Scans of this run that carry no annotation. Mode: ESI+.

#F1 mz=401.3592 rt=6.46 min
{"peak_list": [[137.060, 100.00], [123.043, 91.41], [177.091, 77.98], [163.076, 44.51], [149.060, 31.81], [191.106, 29.39], [109.102, 21.75], [115.961, 21.46], [205.126, 19.20], [151.074, 18.38], [145.101, 16.60], [147.118, 14.39], [227.175, 14.34], [107.083, 13.13]]}

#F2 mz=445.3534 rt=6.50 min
{"peak_list": [[151.075, 100.00], [149.095, 79.39], [165.091, 26.07], [191.106, 11.99], [443.279, 11.04], [150.103, 7.93], [187.113, 7.71], [152.080, 7.60], [107.080, 6.88], [299.087, 6.49], [85.025, 6.38], [179.139, 5.94], [443.327, 5.94], [119.087, 5.88]]}

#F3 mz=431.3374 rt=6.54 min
{"peak_list": [[251.182, 100.00], [269.190, 83.01], [139.074, 63.87], [287.201, 57.32], [161.134, 30.18], [157.100, 29.64], [271.207, 25.29], [273.223, 25.12], [195.115, 24.00], [149.134, 21.31], [255.211, 20.95], [288.199, 19.12], [121.064, 18.63], [159.116, 17.25]]}

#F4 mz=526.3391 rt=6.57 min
{"peak_list": [[341.305, 100.00], [342.308, 20.41], [155.011, 16.98], [354.300, 13.75], [173.021, 12.78], [98.983, 7.83], [355.302, 3.71], [421.273, 3.27], [308.295, 3.03], [267.266, 2.87], [106.048, 2.66], [111.115, 2.42], [95.084, 2.30], [109.104, 1.83]]}

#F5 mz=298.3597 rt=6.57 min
{"peak_list": [[186.221, 100.00], [278.249, 70.30], [158.191, 58.71], [279.251, 21.74], [275.154, 20.02], [250.252, 14.62], [110.054, 14.07], [187.228, 13.01], [109.053, 10.29], [119.088, 8.79], [156.179, 7.56], [108.086, 6.73], [96.041, 6.62], [176.987, 5.90]]}

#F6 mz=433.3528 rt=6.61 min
{"peak_list": [[273.222, 100.00], [161.132, 52.98], [255.211, 46.00], [274.225, 18.37], [415.320, 13.33], [162.135, 7.05], [370.350, 6.62], [147.116, 6.35], [256.214, 6.31], [145.101, 5.55], [159.116, 5.49], [414.336, 5.02], [371.351, 4.81], [357.282, 4.71]]}

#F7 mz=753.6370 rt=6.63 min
{"peak_list": [[359.295, 100.00], [360.298, 28.76], [341.285, 18.13], [323.274, 12.20], [195.138, 12.04], [149.132, 11.40], [249.186, 10.48], [163.148, 9.51], [263.201, 8.64], [135.116, 8.39], [209.154, 7.81], [177.164, 7.35], [342.288, 5.12], [223.170, 5.08]]}

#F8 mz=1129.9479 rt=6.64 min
{"peak_list": [[359.295, 100.00], [360.298, 24.77], [341.284, 14.01], [323.273, 4.56], [342.288, 3.43], [195.137, 3.32], [361.301, 3.01], [249.185, 2.90], [263.201, 2.83], [223.170, 2.73], [209.153, 2.72], [149.132, 2.67], [245.226, 2.55], [177.164, 2.47]]}

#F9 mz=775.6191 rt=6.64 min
{"peak_list": [[399.287, 100.00], [400.290, 29.98], [359.294, 14.58], [360.298, 4.50], [385.347, 3.02], [401.293, 2.98], [433.264, 2.42], [756.525, 2.06], [341.285, 1.99], [415.251, 1.93], [755.522, 1.87], [323.276, 1.59], [149.134, 1.57], [773.545, 1.51]]}

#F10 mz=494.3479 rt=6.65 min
{"peak_list": [[155.010, 100.00], [353.304, 61.23], [98.984, 41.38], [322.313, 17.48], [173.022, 16.13], [354.312, 12.28], [229.048, 10.20], [451.272, 8.34], [109.101, 7.67], [331.078, 7.67], [135.116, 6.92], [184.073, 5.93], [165.092, 5.87], [123.117, 5.39]]}

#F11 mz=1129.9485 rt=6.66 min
{"peak_list": [[359.294, 100.00], [360.298, 27.22], [341.284, 16.46], [323.273, 5.43], [195.138, 3.95], [342.287, 3.81], [249.185, 3.46], [361.301, 3.33], [149.132, 3.25], [263.201, 3.21], [223.169, 3.18], [209.154, 3.10], [177.164, 2.85], [245.227, 2.83]]}

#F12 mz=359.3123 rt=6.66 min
{"peak_list": [[135.116, 100.00], [149.132, 79.39], [121.100, 70.56], [107.085, 62.45], [109.101, 51.76], [95.084, 46.02], [163.148, 35.96], [133.101, 32.37], [147.117, 27.83], [93.069, 27.61], [119.085, 20.37], [195.138, 20.26], [161.133, 19.34], [177.126, 18.96]]}

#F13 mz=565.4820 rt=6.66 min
{"peak_list": [[359.294, 100.00], [149.133, 31.23], [195.139, 27.88], [360.298, 27.27], [163.148, 26.76], [323.274, 22.88], [135.117, 22.34], [341.283, 19.23], [249.185, 15.91], [263.201, 15.73], [177.165, 15.32], [181.123, 11.74], [209.154, 11.74], [121.101, 11.03]]}

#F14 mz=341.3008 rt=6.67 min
{"peak_list": [[323.276, 100.00], [159.117, 52.93], [187.146, 48.24], [109.100, 40.06], [201.163, 39.26], [213.165, 39.11], [241.195, 37.94], [107.084, 35.03], [161.131, 32.96], [147.115, 31.49], [324.281, 28.96], [229.196, 28.12], [145.101, 27.78], [95.085, 27.59]]}

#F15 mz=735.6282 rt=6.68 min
{"peak_list": [[359.294, 100.00], [323.275, 27.61], [341.284, 21.36], [360.298, 19.49], [195.138, 18.26], [177.162, 17.57], [163.147, 15.31], [209.154, 14.53], [263.203, 13.39], [135.116, 12.79], [149.130, 11.22], [249.183, 9.78], [181.122, 9.37], [342.286, 8.45]]}

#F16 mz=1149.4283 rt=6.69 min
{"peak_list": [[399.287, 100.00], [359.294, 82.52], [755.524, 28.76], [360.297, 19.17], [773.536, 14.87], [756.530, 14.47], [400.292, 13.98], [341.284, 10.41], [774.540, 7.56], [149.132, 6.70], [357.278, 5.25], [249.186, 4.52], [757.534, 4.26], [263.201, 4.16]]}

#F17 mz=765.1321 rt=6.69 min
{"peak_list": [[359.295, 100.00], [399.288, 96.29], [360.298, 25.88], [400.285, 23.95], [381.273, 21.90], [189.163, 20.42], [263.201, 16.89], [335.261, 14.22], [149.130, 13.43], [195.136, 13.20], [209.151, 12.00], [249.183, 9.10], [135.113, 8.82], [299.277, 8.59]]}

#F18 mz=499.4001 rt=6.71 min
{"peak_list": [[469.370, 100.00], [451.276, 69.60], [497.359, 67.66], [415.251, 52.42], [433.265, 46.19], [470.363, 40.70], [497.318, 33.94], [155.010, 21.70], [184.074, 17.94], [98.984, 16.86], [397.244, 16.86], [496.376, 13.32], [138.055, 13.10], [469.310, 12.78]]}

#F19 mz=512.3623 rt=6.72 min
{"peak_list": [[494.327, 100.00], [341.285, 65.82], [236.093, 52.20], [323.274, 46.29], [177.127, 43.31], [495.331, 34.38], [163.148, 29.35], [149.132, 28.15], [135.115, 27.54], [154.049, 27.42], [121.100, 22.92], [189.162, 22.91], [203.179, 22.39], [250.107, 20.98]]}

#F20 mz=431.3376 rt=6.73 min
{"peak_list": [[273.222, 100.00], [255.212, 79.20], [429.320, 71.14], [299.237, 52.44], [413.306, 31.18], [151.075, 31.03], [147.117, 30.37], [187.148, 27.51], [173.134, 27.20], [395.295, 25.12], [281.227, 19.02], [159.119, 17.30], [149.096, 17.29], [161.133, 16.48]]}

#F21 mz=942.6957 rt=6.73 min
{"peak_list": [[431.317, 100.00], [429.318, 94.19], [494.332, 66.70], [433.333, 41.72], [432.318, 30.57], [430.320, 26.61], [495.328, 23.56], [415.322, 18.36], [273.221, 11.36], [413.306, 11.36], [299.234, 11.04], [341.285, 9.84], [414.307, 9.52], [513.347, 8.52]]}

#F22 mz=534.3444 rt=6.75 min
{"peak_list": [[184.074, 100.00], [104.107, 97.47], [516.300, 36.65], [531.355, 36.65], [517.316, 32.41], [371.250, 30.92], [185.074, 28.18], [500.324, 27.43], [339.295, 26.94], [353.192, 25.94], [532.367, 24.43], [249.150, 23.43], [119.017, 22.94], [506.286, 22.69]]}

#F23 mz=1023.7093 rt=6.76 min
{"peak_list": [[494.326, 100.00], [512.338, 52.59], [495.329, 26.66], [341.284, 23.80], [513.339, 19.62], [323.274, 12.82], [342.290, 9.34], [295.159, 5.29], [155.071, 4.51], [141.053, 4.03], [495.245, 3.88], [324.278, 3.84], [496.344, 3.25], [335.180, 2.69]]}

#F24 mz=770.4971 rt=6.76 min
{"peak_list": [[429.318, 100.00], [145.060, 98.97], [520.391, 72.46], [471.349, 60.94], [623.404, 55.08], [491.305, 50.20], [677.420, 47.97], [309.098, 44.95], [503.362, 35.23], [231.038, 34.20], [146.066, 31.18], [457.327, 31.18], [445.365, 30.37], [472.354, 29.35]]}

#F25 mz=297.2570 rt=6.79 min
{"peak_list": [[147.116, 100.00], [105.069, 57.13], [119.085, 49.93], [107.085, 41.82], [131.085, 41.50], [91.053, 37.84], [95.085, 34.79], [93.069, 34.08], [121.099, 31.30], [163.112, 28.93], [165.126, 28.32], [145.100, 26.88], [109.100, 25.81], [153.127, 23.11]]}

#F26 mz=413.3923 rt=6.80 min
{"peak_list": [[151.075, 100.00], [191.108, 44.04], [130.084, 17.22], [205.123, 11.98], [147.114, 11.59], [152.079, 11.24], [177.091, 10.41], [84.081, 8.09], [353.204, 7.62], [192.106, 7.21], [123.080, 4.12], [165.086, 3.87], [107.083, 3.65], [163.073, 3.65]]}

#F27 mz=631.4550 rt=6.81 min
{"peak_list": [[353.201, 100.00], [271.125, 19.29], [335.191, 18.23], [354.204, 17.72], [371.211, 15.97], [319.230, 7.65], [253.107, 6.93], [269.109, 6.32], [376.219, 6.28], [336.197, 5.82], [287.113, 3.98], [372.213, 3.86], [320.227, 3.59], [333.242, 2.59]]}

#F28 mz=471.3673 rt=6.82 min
{"peak_list": [[321.275, 100.00], [152.069, 85.86], [165.092, 59.20], [322.278, 31.84], [247.207, 26.84], [105.070, 25.98], [121.066, 25.47], [196.063, 25.47], [119.084, 21.17], [180.067, 19.96], [223.019, 19.45], [407.213, 18.42], [271.211, 18.24], [151.106, 16.35]]}

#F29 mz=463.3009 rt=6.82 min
{"peak_list": [[149.096, 100.00], [463.305, 32.15], [191.107, 26.12], [151.075, 25.54], [109.102, 15.52], [353.206, 14.76], [150.103, 13.02], [189.124, 12.27], [401.284, 12.20], [165.093, 9.03], [135.118, 8.44], [152.075, 8.44], [121.065, 8.36], [251.086, 8.36]]}

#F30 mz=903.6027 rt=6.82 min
{"peak_list": [[471.346, 100.00], [155.073, 33.88], [457.338, 18.73], [472.336, 18.21], [473.302, 17.06], [455.327, 16.17], [165.090, 16.05], [457.290, 12.87], [469.217, 12.48], [455.284, 11.84], [653.700, 11.59], [503.259, 11.46], [471.279, 11.21], [474.297, 11.21]]}

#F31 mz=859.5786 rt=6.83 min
{"peak_list": [[471.336, 100.00], [422.326, 81.42], [413.375, 70.34], [155.075, 61.63], [399.331, 59.32], [487.327, 56.41], [504.244, 55.83], [429.312, 53.49], [145.101, 49.42], [259.175, 47.12], [181.051, 46.51], [378.079, 44.78], [521.149, 44.78], [563.284, 44.78]]}

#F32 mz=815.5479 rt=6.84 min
{"peak_list": [[471.343, 100.00], [292.235, 55.17], [319.227, 44.50], [416.286, 42.64], [397.283, 39.51], [184.074, 36.67], [795.435, 35.74], [443.357, 35.42], [297.144, 34.48], [139.075, 30.41], [447.307, 28.21], [670.405, 28.21], [515.316, 27.59], [399.269, 26.33]]}

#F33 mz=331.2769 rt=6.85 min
{"peak_list": [[119.085, 100.00], [212.236, 15.77], [151.076, 11.85], [120.085, 11.23], [149.134, 9.42], [91.048, 7.32], [117.070, 5.84], [257.160, 5.62], [92.060, 5.05]]}

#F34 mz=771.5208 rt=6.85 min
{"peak_list": [[397.267, 100.00], [623.412, 83.86], [415.283, 82.79], [624.407, 40.47], [398.276, 38.82], [167.068, 35.52], [520.375, 33.71], [471.347, 28.40], [677.417, 28.40], [391.246, 27.48], [162.018, 25.46], [399.260, 23.07], [463.284, 22.34], [752.494, 21.97]]}

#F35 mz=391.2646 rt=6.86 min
{"peak_list": [[374.301, 100.00], [110.062, 93.90], [225.046, 72.95], [149.028, 64.92], [339.236, 52.42], [187.148, 50.38], [331.231, 50.00], [145.097, 47.58], [356.296, 41.93], [169.033, 41.53], [121.102, 37.90], [108.044, 37.50], [135.120, 36.68], [226.040, 35.08]]}

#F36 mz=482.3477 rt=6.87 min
{"peak_list": [[341.306, 100.00], [342.311, 19.51], [187.148, 17.10], [310.311, 13.38], [155.011, 9.78], [173.130, 6.39], [233.155, 6.06], [311.311, 3.63], [191.178, 3.24], [203.177, 3.21], [343.315, 3.11], [121.099, 3.08], [189.164, 2.97], [173.019, 2.94]]}

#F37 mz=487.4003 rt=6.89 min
{"peak_list": [[250.071, 100.00], [232.062, 32.06], [164.038, 15.93], [251.076, 15.56], [485.354, 13.41], [233.062, 9.67], [166.052, 9.42], [449.258, 9.27], [155.005, 7.17], [119.085, 7.01], [215.180, 6.81], [388.251, 6.61], [109.100, 5.84], [223.058, 5.68]]}

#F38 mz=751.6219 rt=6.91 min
{"peak_list": [[357.280, 100.00], [339.269, 31.05], [358.284, 26.25], [375.290, 14.92], [340.274, 9.43], [161.133, 7.18], [359.292, 7.17], [135.116, 6.60], [175.149, 5.36], [321.258, 4.57], [195.138, 4.40], [147.117, 4.17], [376.294, 3.93], [319.223, 3.55]]}

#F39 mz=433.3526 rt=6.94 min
{"peak_list": [[255.212, 100.00], [273.222, 71.83], [161.133, 17.61], [256.215, 16.97], [274.225, 14.03], [147.117, 11.17], [415.321, 10.74], [159.116, 8.45], [173.133, 7.32], [357.280, 5.08], [151.075, 5.06], [145.101, 4.56], [187.149, 2.52], [175.149, 2.39]]}

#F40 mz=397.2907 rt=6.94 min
{"peak_list": [[133.101, 100.00], [149.133, 65.41], [107.085, 53.76], [159.117, 48.51], [109.099, 47.36], [161.134, 46.61], [273.114, 46.24], [173.143, 43.60], [119.083, 41.74], [391.208, 41.74], [176.987, 39.46], [211.154, 35.33], [382.274, 34.21], [201.162, 33.82]]}

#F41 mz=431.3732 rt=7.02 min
{"peak_list": [[151.075, 100.00], [191.107, 47.73], [205.124, 17.36], [177.091, 13.72], [152.079, 10.96], [192.110, 4.21], [95.084, 3.88], [165.091, 3.87], [123.080, 3.46], [149.095, 3.42], [206.126, 2.02], [203.107, 1.66], [173.098, 1.59], [123.119, 1.53]]}

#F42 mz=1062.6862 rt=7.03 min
{"peak_list": [[104.106, 100.00], [524.366, 84.82], [155.071, 67.57], [546.346, 64.42], [487.277, 58.38], [619.281, 48.80], [488.278, 47.99], [471.331, 34.00], [620.286, 34.00], [506.285, 32.40], [173.080, 31.20]]}

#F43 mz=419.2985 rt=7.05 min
{"peak_list": [[136.039, 100.00], [152.036, 31.13], [154.048, 16.30], [293.136, 15.30], [339.218, 14.67], [232.097, 12.38], [180.030, 11.72], [359.258, 11.35], [108.046, 11.08], [135.117, 11.05], [357.234, 9.70], [246.120, 9.53], [236.094, 9.33], [264.121, 9.30]]}

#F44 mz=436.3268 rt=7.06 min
{"peak_list": [[136.039, 100.00], [418.296, 91.21], [154.048, 34.86], [152.033, 28.37], [419.298, 23.71], [400.283, 19.62], [250.107, 17.71], [218.082, 15.92], [236.093, 15.47], [264.124, 15.17], [246.114, 14.47], [180.028, 14.12], [232.096, 13.34], [204.066, 13.00]]}

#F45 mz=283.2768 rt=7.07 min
{"peak_list": [[107.085, 100.00], [121.101, 89.31], [135.116, 78.08], [95.085, 75.44], [93.069, 62.65], [97.065, 51.42], [149.132, 43.70], [109.100, 41.43], [125.095, 29.37], [97.100, 28.56], [111.079, 27.76], [163.147, 25.20], [139.110, 22.91], [91.054, 22.00]]}

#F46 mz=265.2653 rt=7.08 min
{"peak_list": [[109.100, 100.00], [107.086, 99.90], [121.101, 91.75], [95.085, 81.25], [93.069, 73.68], [135.116, 67.14], [149.132, 45.43], [247.243, 32.42], [97.062, 26.07], [111.078, 23.89], [91.052, 23.67], [125.095, 22.44], [163.144, 21.25], [123.116, 21.03]]}

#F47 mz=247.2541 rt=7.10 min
{"peak_list": [[121.101, 100.00], [107.085, 84.86], [135.117, 53.71], [91.055, 42.92], [93.069, 41.55], [149.131, 41.33], [109.101, 32.18], [108.090, 27.27], [163.149, 22.44], [105.067, 22.07], [95.085, 17.96], [122.104, 13.64], [123.118, 11.11], [119.085, 10.64]]}

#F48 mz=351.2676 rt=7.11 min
{"peak_list": [[179.143, 100.00], [293.210, 29.15], [109.098, 17.67], [123.079, 16.78], [193.159, 15.72], [102.096, 15.37], [136.043, 15.20], [100.075, 15.01], [101.023, 13.96], [97.097, 13.42], [349.248, 13.25], [110.059, 13.07]]}

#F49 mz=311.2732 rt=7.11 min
{"peak_list": [[95.085, 100.00], [109.100, 40.21], [93.068, 31.15], [121.100, 23.13], [81.071, 20.18], [135.113, 16.15], [107.084, 14.04], [91.052, 13.84], [96.087, 11.33], [123.113, 11.13], [149.131, 6.82], [79.054, 5.78], [137.133, 4.31], [109.065, 3.79]]}

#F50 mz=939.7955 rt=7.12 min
{"peak_list": [[639.487, 100.00], [357.232, 46.83], [640.490, 37.13], [375.242, 20.03], [339.221, 10.42], [358.235, 8.46], [641.493, 8.22], [376.248, 4.19], [340.223, 2.23], [380.245, 1.12], [359.235, 1.08], [642.495, 1.01]]}

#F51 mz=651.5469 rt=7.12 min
{"peak_list": [[351.251, 100.00], [352.255, 20.20], [323.255, 11.77], [324.259, 2.58], [353.257, 2.58], [355.193, 2.53], [336.177, 1.06]]}

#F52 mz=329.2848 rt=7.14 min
{"peak_list": [[95.084, 100.00], [109.101, 46.90], [240.267, 36.65], [135.116, 27.78], [121.100, 27.32], [91.052, 26.56], [93.069, 23.90], [107.084, 21.91], [81.069, 18.68], [110.103, 10.22], [233.224, 9.84], [151.073, 9.77], [123.115, 9.62], [96.086, 8.83]]}

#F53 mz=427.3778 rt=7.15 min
{"peak_list": [[165.091, 100.00], [205.124, 13.33], [166.094, 10.34], [339.221, 6.65], [137.095, 4.59], [151.075, 3.88], [357.228, 3.84], [149.095, 3.26], [177.091, 2.81], [179.108, 2.71], [163.076, 2.42], [203.110, 2.25], [206.128, 2.25], [191.108, 2.15]]}

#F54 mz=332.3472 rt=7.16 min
{"peak_list": [[240.269, 100.00], [91.053, 38.50], [241.275, 20.97], [119.084, 5.63], [242.276, 2.81], [92.059, 2.09], [98.976, 2.01], [121.105, 1.86], [153.111, 1.75], [330.337, 1.73], [120.091, 1.71], [135.002, 1.67], [219.208, 1.46], [131.081, 1.29]]}

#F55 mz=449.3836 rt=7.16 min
{"peak_list": [[151.075, 100.00], [191.106, 47.49], [205.122, 16.24], [177.092, 13.42], [152.079, 12.61], [192.109, 10.61], [165.092, 8.79], [169.025, 4.54], [123.079, 4.32], [149.096, 3.65], [339.286, 3.52], [112.996, 3.08], [173.095, 2.95], [178.098, 1.97]]}

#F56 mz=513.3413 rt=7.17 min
{"peak_list": [[341.305, 100.00], [155.010, 20.19], [342.307, 20.09], [98.982, 10.49], [173.021, 7.37], [511.346, 6.28], [267.265, 5.63], [161.109, 3.94], [285.276, 3.64], [339.220, 3.62], [123.120, 3.07], [109.098, 3.04], [85.105, 2.91], [151.150, 2.83]]}

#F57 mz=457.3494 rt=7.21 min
{"peak_list": [[165.091, 100.00], [321.276, 67.36], [322.279, 28.03], [137.056, 23.36], [253.199, 16.19], [150.102, 15.40], [271.210, 13.42], [107.087, 13.22], [166.108, 13.02], [455.320, 11.73], [119.080, 11.23], [140.983, 10.93], [455.264, 9.74], [144.082, 9.64]]}

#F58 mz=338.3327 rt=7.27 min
{"peak_list": [[268.299, 100.00], [269.304, 18.77], [254.284, 6.12], [310.318, 2.60], [270.302, 1.64], [269.263, 1.45], [293.294, 1.27], [113.059, 1.26]]}

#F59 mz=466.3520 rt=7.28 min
{"peak_list": [[294.315, 100.00], [295.319, 21.59], [312.326, 16.96], [165.090, 6.93], [155.011, 5.10], [392.292, 4.68], [313.331, 4.40], [448.317, 3.21], [296.320, 2.38], [98.984, 1.55], [198.053, 1.51], [463.311, 1.39], [464.311, 1.38], [314.335, 1.21]]}

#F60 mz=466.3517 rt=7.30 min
{"peak_list": [[294.316, 100.00], [312.326, 21.90], [295.319, 18.70], [313.331, 5.79], [392.294, 5.29], [155.012, 4.43], [448.317, 4.18], [165.090, 3.56], [98.985, 1.80], [296.318, 1.79], [198.053, 1.44], [84.079, 1.15]]}

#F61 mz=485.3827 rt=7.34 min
{"peak_list": [[321.276, 100.00], [322.280, 23.24], [165.089, 9.14], [445.267, 7.60], [187.077, 6.32], [483.333, 6.06], [160.079, 5.42], [163.146, 3.62], [186.068, 3.43], [323.286, 3.24], [147.112, 3.14], [176.994, 3.08], [482.362, 3.08], [189.164, 2.98]]}

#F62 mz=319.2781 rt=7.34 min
{"peak_list": [[113.059, 100.00], [165.091, 76.32], [95.049, 27.27], [137.095, 18.12], [105.070, 16.35], [131.087, 11.48], [117.068, 10.88], [119.085, 10.37], [129.071, 10.22], [133.103, 8.90], [166.095, 8.61], [145.099, 7.96], [93.070, 6.82], [114.065, 6.80]]}

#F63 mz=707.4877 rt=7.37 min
{"peak_list": [[649.454, 100.00], [373.236, 57.81], [650.429, 42.62], [184.074, 39.64], [355.221, 38.14], [412.260, 35.66], [651.459, 35.14], [359.259, 32.66], [622.033, 28.91], [335.263, 27.43], [705.479, 26.68], [333.217, 26.42], [321.247, 25.67], [373.205, 24.92]]}

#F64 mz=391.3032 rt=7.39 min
{"peak_list": [[137.059, 100.00], [177.091, 66.21], [165.090, 33.67], [191.106, 20.43], [163.075, 15.38], [138.063, 8.15], [178.093, 7.13], [109.063, 6.12], [149.094, 3.93], [166.092, 3.92], [192.109, 3.86], [205.122, 3.71], [373.273, 3.56], [121.066, 2.88]]}

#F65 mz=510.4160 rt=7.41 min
{"peak_list": [[184.074, 100.00], [104.106, 79.74], [124.999, 21.48], [155.010, 13.33], [86.097, 8.75], [185.076, 5.77], [105.110, 4.45], [329.200, 3.97], [508.372, 3.66], [98.970, 3.18], [173.132, 3.09], [430.241, 2.31], [492.391, 2.22], [341.309, 2.14]]}

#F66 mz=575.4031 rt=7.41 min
{"peak_list": [[517.372, 100.00], [518.375, 27.01], [519.371, 14.22], [165.093, 13.16], [353.242, 8.63], [121.105, 7.64], [292.230, 7.64], [229.033, 7.21], [503.255, 7.07], [389.191, 6.15], [425.344, 6.01], [233.115, 5.87], [518.335, 5.87], [465.269, 5.80]]}

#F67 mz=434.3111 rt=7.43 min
{"peak_list": [[136.039, 100.00], [154.050, 33.96], [109.100, 16.27], [141.127, 12.48], [416.279, 11.48], [276.160, 11.22], [123.116, 6.60], [253.257, 6.41], [137.045, 6.04], [121.102, 5.81], [107.084, 5.54], [199.110, 5.44], [147.116, 5.39], [133.099, 5.20]]}

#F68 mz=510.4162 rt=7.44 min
{"peak_list": [[184.074, 100.00], [104.107, 63.96], [124.999, 25.02], [508.374, 14.11], [240.100, 11.99], [181.028, 7.39], [86.095, 6.79], [185.079, 6.45], [105.108, 5.00], [165.089, 3.55], [292.296, 3.24], [166.060, 2.93], [186.080, 2.87], [155.009, 2.84]]}

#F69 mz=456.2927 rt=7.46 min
{"peak_list": [[438.261, 100.00], [439.265, 33.90], [165.092, 30.20], [175.145, 20.26], [152.992, 11.69], [122.106, 11.11], [343.229, 11.11], [186.115, 10.53], [149.101, 10.41], [177.012, 9.72], [216.148, 9.60], [205.116, 9.37], [209.932, 9.37], [355.211, 9.26]]}

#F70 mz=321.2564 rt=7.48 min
{"peak_list": [[105.070, 100.00], [145.100, 93.52], [113.060, 90.44], [95.049, 63.69], [121.102, 55.76], [175.149, 52.52], [133.101, 51.19], [91.054, 50.81], [147.117, 45.26], [107.084, 41.51], [171.115, 41.51], [93.069, 36.24], [131.086, 34.28], [143.084, 33.38]]}

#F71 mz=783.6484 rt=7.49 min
{"peak_list": [[485.359, 100.00], [484.353, 36.47], [486.363, 30.62], [487.366, 4.39], [321.278, 3.60], [483.347, 2.89], [321.245, 1.16]]}

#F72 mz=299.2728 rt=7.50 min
{"peak_list": [[123.116, 100.00], [95.085, 96.63], [109.100, 89.36], [107.086, 73.54], [141.128, 63.28], [133.100, 55.96], [81.069, 49.68], [105.068, 38.31], [119.085, 31.47], [79.053, 30.00], [121.100, 28.32], [147.117, 25.61], [91.053, 24.95], [169.160, 21.77]]}

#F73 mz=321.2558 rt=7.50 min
{"peak_list": [[105.069, 100.00], [113.059, 94.24], [93.069, 89.34], [121.100, 82.72], [159.118, 79.17], [95.050, 70.71], [147.117, 62.47], [175.151, 54.53], [189.165, 46.57], [219.130, 46.29], [171.114, 40.84], [133.101, 39.19], [217.113, 37.53], [149.129, 36.43]]}

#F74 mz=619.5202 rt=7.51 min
{"peak_list": [[321.240, 100.00], [322.244, 20.85], [323.247, 2.21], [540.006, 2.19]]}

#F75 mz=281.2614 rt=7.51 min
{"peak_list": [[95.085, 100.00], [91.054, 66.99], [105.069, 66.85], [109.101, 64.94], [107.085, 55.27], [123.117, 42.58], [133.100, 40.33], [81.069, 37.60], [93.069, 34.28], [119.086, 28.76], [121.101, 19.90], [135.116, 19.08], [96.089, 17.98], [79.052, 15.78]]}

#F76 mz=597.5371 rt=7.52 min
{"peak_list": [[299.258, 100.00], [141.127, 27.71], [281.248, 23.19], [253.253, 22.97], [300.262, 19.91], [263.237, 17.93], [245.227, 15.59], [123.116, 6.73], [235.242, 4.97], [282.252, 4.60], [97.101, 4.51], [254.257, 4.12], [111.116, 4.12], [109.101, 4.08]]}

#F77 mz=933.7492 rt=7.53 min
{"peak_list": [[635.455, 100.00], [636.459, 37.16], [355.216, 24.74], [373.227, 12.96], [637.461, 8.00], [356.220, 4.53], [337.206, 4.34], [374.230, 2.61], [638.460, 1.03]]}

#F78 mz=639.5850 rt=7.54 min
{"peak_list": [[299.258, 100.00], [141.127, 33.30], [253.253, 29.54], [281.248, 23.56], [245.227, 22.33], [263.238, 21.89], [300.262, 20.79], [323.295, 16.16], [109.101, 11.86], [343.223, 11.75], [121.101, 11.74], [123.116, 11.51], [135.116, 11.19], [287.274, 10.44]]}

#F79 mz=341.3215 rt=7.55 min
{"peak_list": [[121.100, 100.00], [135.116, 89.60], [107.085, 87.94], [95.085, 86.52], [109.100, 74.22], [93.068, 68.80], [133.101, 61.38], [119.085, 58.30], [105.068, 56.05], [91.054, 55.08], [147.116, 42.77], [337.206, 34.35], [123.116, 30.86], [175.149, 28.49]]}

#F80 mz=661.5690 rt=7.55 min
{"peak_list": [[321.241, 100.00], [322.244, 18.87], [363.288, 15.25], [364.293, 3.22], [323.247, 2.09], [355.215, 1.62]]}

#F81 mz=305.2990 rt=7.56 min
{"peak_list": [[95.084, 100.00], [135.117, 84.57], [121.101, 73.68], [133.101, 70.12], [107.086, 64.55], [147.117, 56.59], [119.085, 50.44], [109.101, 46.12], [161.133, 44.68], [91.054, 41.53], [105.070, 38.79], [175.148, 37.01], [189.164, 34.62], [149.133, 33.30]]}

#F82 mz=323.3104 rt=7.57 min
{"peak_list": [[95.085, 100.00], [109.100, 78.61], [107.083, 76.56], [121.101, 74.51], [105.069, 69.48], [135.117, 53.66], [93.069, 53.22], [133.102, 39.75], [147.117, 35.16], [119.085, 34.38], [113.059, 22.90], [123.117, 22.67], [91.053, 21.31], [81.068, 19.15]]}

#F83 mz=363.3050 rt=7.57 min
{"peak_list": [[294.315, 100.00], [321.211, 38.09], [295.317, 29.55], [322.215, 20.56], [116.988, 15.70], [181.125, 14.46], [175.124, 11.38], [178.130, 9.96], [134.999, 9.70], [98.972, 9.61], [325.206, 9.17], [343.239, 9.08], [323.218, 8.73], [117.988, 8.64]]}

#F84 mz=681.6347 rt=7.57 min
{"peak_list": [[323.295, 100.00], [287.274, 68.21], [135.117, 60.25], [121.101, 44.31], [305.284, 38.35], [109.101, 35.13], [147.116, 29.08], [95.085, 28.27], [149.133, 26.71], [123.116, 26.03], [161.133, 25.02], [175.148, 24.07], [205.197, 23.18], [107.085, 23.17]]}

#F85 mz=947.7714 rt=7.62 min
{"peak_list": [[485.359, 100.00], [484.352, 89.31], [486.364, 24.87], [487.368, 3.57], [321.277, 3.43], [483.345, 3.33]]}

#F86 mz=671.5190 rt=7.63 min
{"peak_list": [[373.235, 100.00], [374.239, 22.64], [321.241, 15.60], [125.019, 3.27], [322.247, 2.72], [375.241, 2.66], [323.249, 1.91], [356.222, 1.47], [151.110, 1.27], [668.391, 1.24], [135.117, 1.06], [391.095, 1.06], [589.428, 1.04], [339.223, 1.02]]}

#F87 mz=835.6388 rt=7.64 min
{"peak_list": [[485.361, 100.00], [373.234, 48.44], [486.367, 41.43], [484.352, 36.28], [541.289, 14.89], [374.232, 12.15], [487.366, 11.82], [535.261, 9.96], [355.210, 8.37], [375.239, 8.26], [479.247, 7.34], [741.462, 6.84], [491.215, 6.46], [128.038, 5.97]]}

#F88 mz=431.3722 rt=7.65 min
{"peak_list": [[151.074, 100.00], [177.091, 38.92], [203.105, 19.17], [217.126, 11.61], [152.079, 10.38], [178.095, 8.79], [191.106, 7.03], [165.091, 6.67], [189.091, 5.68], [355.210, 5.66], [371.190, 5.11], [204.108, 4.49], [205.122, 4.17], [161.092, 3.98]]}

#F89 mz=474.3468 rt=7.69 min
{"peak_list": [[196.061, 100.00], [178.049, 51.12], [160.040, 17.64], [197.064, 9.61], [134.059, 7.69], [153.041, 6.45], [179.054, 5.05], [165.091, 4.67], [132.042, 4.53], [154.050, 2.22], [149.100, 2.04], [161.045, 1.65], [472.343, 1.51], [197.041, 1.43]]}

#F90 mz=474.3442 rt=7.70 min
{"peak_list": [[196.061, 100.00], [178.050, 56.84], [160.039, 11.83], [197.064, 10.28], [134.060, 6.45], [153.041, 6.25], [132.044, 5.83], [179.053, 4.53], [165.090, 2.99], [198.069, 1.72], [150.057, 1.59], [135.030, 1.24], [149.097, 1.21], [104.049, 1.21]]}

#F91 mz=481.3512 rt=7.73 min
{"peak_list": [[165.093, 100.00], [321.276, 54.35], [317.249, 22.38], [166.093, 10.78], [205.123, 9.46], [427.354, 5.24], [109.099, 4.88], [167.101, 4.00], [137.096, 3.81], [186.062, 3.65], [479.333, 3.37], [322.283, 3.10], [191.113, 2.99], [319.256, 2.86]]}

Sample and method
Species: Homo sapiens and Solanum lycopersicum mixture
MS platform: maXis
Run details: serum percent: 0; extract: 70/30 methanol/water, SPE Oasis HLB; material: mixture of human serum (NIST SRM 1950), human fecal extracts and tomato seedling extract
Title: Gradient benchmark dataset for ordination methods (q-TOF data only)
